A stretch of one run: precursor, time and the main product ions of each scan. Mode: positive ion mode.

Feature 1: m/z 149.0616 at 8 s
 mass/charge          int
    105.0315           18
    110.9736            7
    122.0675            6
    130.9540            6
    136.0763            8
    136.9719            8
    149.0580          100

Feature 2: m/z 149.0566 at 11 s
 mass/charge          int
    105.0304           13
    149.0584          100

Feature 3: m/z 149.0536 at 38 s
 mass/charge          int
     84.9598           62
    105.0290          100
    107.0818           56
    116.9730           47
    131.9999           80

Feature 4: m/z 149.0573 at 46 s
 mass/charge          int
    105.0300           22
    130.9668           12
    149.0593          100

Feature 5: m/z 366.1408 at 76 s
 mass/charge          int
    174.0356           39
    220.8709           25
    223.0392           24
    235.0901           25
    239.9991           38
    279.9731           30
    288.9290           27
    289.9485           38
    320.9131           27
    324.9875           31
    327.9055           32
    347.3247           28
    348.8706           31
    366.1392          100

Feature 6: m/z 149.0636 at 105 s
 mass/charge          int
    105.0305          100
    105.9610           56

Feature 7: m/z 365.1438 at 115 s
 mass/charge          int
    232.9326           82
    260.8989           55
    277.9468           76
    300.8727           64
    316.9179          100
    336.8831           94
    339.2357           52

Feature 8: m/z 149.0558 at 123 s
 mass/charge          int
    116.9664            6
    132.0017           10
    149.0584          100

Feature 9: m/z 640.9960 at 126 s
 mass/charge          int
    149.0609           46
    244.8891           35
    334.1034           28
    364.9644           28
    453.0100           41
    499.9074           43
    502.7232           38
    512.8427           29
    517.9100           25
    517.9963           29
    518.7693           35
    521.7052           33
    530.9678           28
    538.0100           26
    552.8041           36
    582.0626           35
    598.7158           26
    601.9770           32
    640.9955          100

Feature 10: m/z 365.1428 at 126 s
 mass/charge          int
    111.1147           52
    254.9645           55
    264.9058           55
    270.9758           84
    307.3508           58
    342.9555          100

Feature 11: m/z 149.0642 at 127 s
 mass/charge          int
    105.0305          100
    132.0015           32

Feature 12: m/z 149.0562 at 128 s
 mass/charge          int
     84.9603            8
    106.9586            5
    131.9944            7
    132.9416            6
    142.9825           10
    149.0557          100

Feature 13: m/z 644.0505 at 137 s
 mass/charge          int
    318.9923           28
    352.9128           32
    407.0781           23
    462.8467           26
    483.9850           45
    495.7517           33
    503.7538           30
    522.2792           28
    524.8859           28
    536.4533           35
    544.4531           30
    557.8802           28
    573.3873           25
    582.0233           23
    602.0306           49
    622.0364           51
    623.0311           23
    623.7697           32
    641.0112          100

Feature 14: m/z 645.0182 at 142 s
 mass/charge          int
    181.0801           66
    334.0911           97
    371.9520           66
    416.0635           54
    435.2899           60
    448.8982           49
    459.8151           51
    506.7652           57
    524.8885           54
    530.7779           80
    554.3439           46
    555.1381           54
    584.8263           51
    584.9627           80
    602.0164           51
    603.0204          100
    622.0255           94
    624.0625           69
    641.5502           54

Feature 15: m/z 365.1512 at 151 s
 mass/charge          int
    228.8540           56
    234.9632           78
    238.0518           47
    244.9283          100
    263.9295           64
    271.9292           64
    279.8583           58
    292.9662           72
    316.8700           47

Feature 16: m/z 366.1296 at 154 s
 mass/charge          int
    229.1616           38
    283.9161           38
    310.9048           46
    315.8688          100
    346.8842           33
    363.9532           52

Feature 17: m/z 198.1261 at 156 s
 mass/charge          int
     91.0514           35
    115.9556           10
    128.9502            6
    138.0671            5
    153.0927            9
    156.9604           12
    157.9990            7
    158.9590            5
    174.9706            6
    176.9706            6
    181.1060           16
    182.1094            8
    198.1245          100

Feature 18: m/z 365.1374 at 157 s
 mass/charge          int
    211.0266            6
    243.0673            9
    243.0960            7
    285.0316            7
    293.0083            8
    362.8424            5
    365.1397          100

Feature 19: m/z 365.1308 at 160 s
 mass/charge          int
     89.0595            9
    236.0653            8
    243.0949            6
    273.0459            7
    293.0208            8
    299.0081            5
    306.8451            7
    307.1418            6
    310.9157            9
    321.9019            6
    327.2004            7
    327.9986            9
    328.0776            5
    338.9081           11
    341.8683            5
    365.1352          100

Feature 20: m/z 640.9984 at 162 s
 mass/charge          int
    201.0051           41
    204.9687           30
    236.8797           50
    289.8138           39
    310.1808           30
    314.9230           50
    330.9700           41
    395.9487           46
    450.7961           37
    462.8356           52
    478.9372           52
    481.2454           44
    486.0656           39
    486.7503           46
    498.7801           30
    503.8370           61
    507.3775           44
    521.2263           48
    537.4937           39
    538.8055           30
    540.8707           37
    540.9602           31
    541.8109           31
    543.2115           41
    571.3425           30
    582.0186           56
    594.7177           39
    603.0309           41
    616.8386           78
    641.0063          100

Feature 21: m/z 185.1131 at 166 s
 mass/charge          int
    100.9497            7
    113.9625           13
    139.0592            6
    143.1068            9
    174.9837            7
    185.1135          100

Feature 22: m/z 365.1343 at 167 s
 mass/charge          int
    168.9858           10
    194.8711            3
    251.2389            5
    264.9366            6
    268.9388            3
    279.7474            4
    279.9391            3
    280.9013            4
    293.9656            4
    298.8885            4
    304.2661            4
    304.9290            3
    336.8724            5
    340.8794            3
    363.2397            3
    365.1382          100

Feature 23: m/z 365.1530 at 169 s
 mass/charge          int
    173.9500           82
    202.8873          100
    229.0707           70
    243.0974           78
    259.8744           93
    341.0570           82

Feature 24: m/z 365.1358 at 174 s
 mass/charge          int
    218.9609            4
    244.8560            6
    300.0388            5
    302.2209            6
    303.9405            8
    305.1852            7
    341.1137            6
    365.1365          100

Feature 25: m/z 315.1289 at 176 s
 mass/charge          int
    132.9674            6
    143.0692            8
    149.0592          100
    150.0596           26
    177.0283            6
    213.0032            6
    213.0235            8
    219.9042            7
    232.9249            9
    246.9245            5
    252.1907            7
    257.0013            6
    260.9378            8
    274.0377            7
    283.9247            7
    291.0298            7
    308.9273            5

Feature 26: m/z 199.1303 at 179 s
 mass/charge          int
     80.9446            7
     91.0494           15
    115.9555            9
    138.0667            8
    156.9730            7
    158.9583           11
    174.9730           18
    176.0100            7
    189.0057            5
    199.1306          100

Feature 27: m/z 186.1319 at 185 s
 mass/charge          int
     81.0131            7
     84.9555           14
    102.9565            6
    107.0527            7
    127.0927           20
    132.9639            6
    145.1013           16
    153.9560            5
    163.0188           14
    163.1130          100
    163.1852            8
    164.1147            7
    169.0635            5
    186.1343           31

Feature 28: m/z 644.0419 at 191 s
 mass/charge          int
    136.0084           45
    152.9406           28
    237.1123           25
    239.0115           31
    248.9486           30
    253.9625           44
    308.9141           30
    362.7956           36
    461.1035           25
    466.7002           30
    496.8939           33
    497.4078           38
    501.8198           28
    502.9029           33
    510.7848           36
    514.7686           25
    514.8366           25
    525.8442           31
    533.2313           30
    534.9868           33
    542.9541           30
    543.2444           27
    574.9463           38
    586.9673           36
    590.3567           27
    597.0355           31
    601.9484           34
    602.0344           48
    640.9954          100
    641.4897           42

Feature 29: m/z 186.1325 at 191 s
 mass/charge          int
     84.9552            7
     93.0331            6
    116.9946            5
    127.0942           16
    138.9896            7
    145.1012           26
    163.1142          100
    181.1183           30
    183.1197            6
    186.1308           13

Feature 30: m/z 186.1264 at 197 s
 mass/charge          int
     75.0193           11
     76.0204            6
     79.0151            5
     99.0585            3
    105.9319            4
    107.0534            4
    121.0389            6
    121.0654            3
    127.0911           11
    145.0727            5
    145.1027           18
    163.1141          100
    164.1131            6
    173.1285            5
    181.0188            3
    181.1257            9
    181.9485            4
    186.1288            7

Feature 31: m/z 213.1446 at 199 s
 mass/charge          int
    129.0534            7
    167.0582            6
    172.9511            4
    173.0014            5
    175.9746            4
    178.9959            7
    200.1030           18
    213.1446          100

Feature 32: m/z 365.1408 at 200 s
 mass/charge          int
    105.0234            7
    119.0021            6
    153.1241            5
    176.0368            7
    186.8186            8
    215.0034            7
    246.0143            9
    255.0932            5
    258.9063           10
    262.0848            6
    284.1024            5
    339.0245            6
    365.1374          100

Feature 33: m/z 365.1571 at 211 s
 mass/charge          int
    105.0257           65
    160.9834           71
    232.9973           85
    246.8511           68
    267.0402           65
    317.0056           50
    334.3181          100
    343.1394           91

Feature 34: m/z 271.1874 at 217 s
 mass/charge          int
    152.9793            9
    192.9113            5
    210.9481            5
    215.0737           11
    242.9602            6
    253.2149            5
    262.2584            9
    271.1875          100

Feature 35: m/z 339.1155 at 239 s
 mass/charge          int
    260.0557            4
    295.1473            3
    321.1756            4
    337.1050          100
    337.2348            3
    339.1111           17

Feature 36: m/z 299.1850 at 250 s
 mass/charge          int
     89.0550            8
    121.0990            4
    197.9074            6
    201.8656            7
    230.8699            8
    232.9234            5
    253.1749            6
    276.9410            7
    282.0597            8
    286.1527            4
    288.0464            4
    299.1822          100

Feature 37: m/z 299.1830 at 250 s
 mass/charge          int
    102.9663           13
    141.9984            7
    198.8975            5
    234.9817            7
    239.1488            8
    278.3356            6
    292.9052           10
    299.1841          100

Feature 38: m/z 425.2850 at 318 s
 mass/charge          int
    251.0498            5
    265.0950            6
    276.9328            5
    362.1886            4
    365.1288            5
    366.1339            7
    368.2448            4
    388.7340            4
    404.0736            4
    407.3040            6
    414.4028            4
    423.1689            5
    425.2872          100

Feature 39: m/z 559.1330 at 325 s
 mass/charge          int
    124.0802            2
    211.1460            4
    216.9264            2
    217.1006            2
    223.0596            2
    224.0610            5
    225.0603            2
    227.0374            4
    228.0412            2
    255.1538            3
    267.0043            2
    268.0097            2
    268.9799            3
    287.0136            2
    297.0810            2
    301.0538            6
    318.8635            2
    320.2685            2
    329.1592            2
    339.9316            1
    355.0653            2
    356.1260            3
    357.0752            3
    359.0703            3
    364.8554            2
    371.1056            3
    372.1380            2
    373.0913            5
    375.0899            2
    446.7944            2
    475.1944            1
    496.0167            2
    522.6985            2
    536.8356            2
    559.1331          100

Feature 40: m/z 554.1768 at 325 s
 mass/charge          int
    207.0338            9
    207.0779            6
    215.1225            8
    223.0614           65
    224.0690           15
    225.0425           22
    226.0499            6
    259.1599            6
    266.9965           13
    281.0522           13
    282.0462            6
    284.9329            6
    285.0137           21
    286.0194            8
    287.0057            6
    297.0829           22
    299.0630           41
    300.0617           12
    301.0550            7
    341.0175            8
    355.0711           75
    356.0718            9
    356.1154            6
    357.0715           12
    358.0691            7
    371.1010          100
    372.1026           39
    372.1385            7
    373.0967           17
    374.1023            9
    415.0426            6
    445.1353            9
    550.6299           16
    551.6288           26
    552.6274           16
    554.1787            6

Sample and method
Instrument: maXis
Sample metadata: run type: blank
Title: DrugMetabolism
Tags: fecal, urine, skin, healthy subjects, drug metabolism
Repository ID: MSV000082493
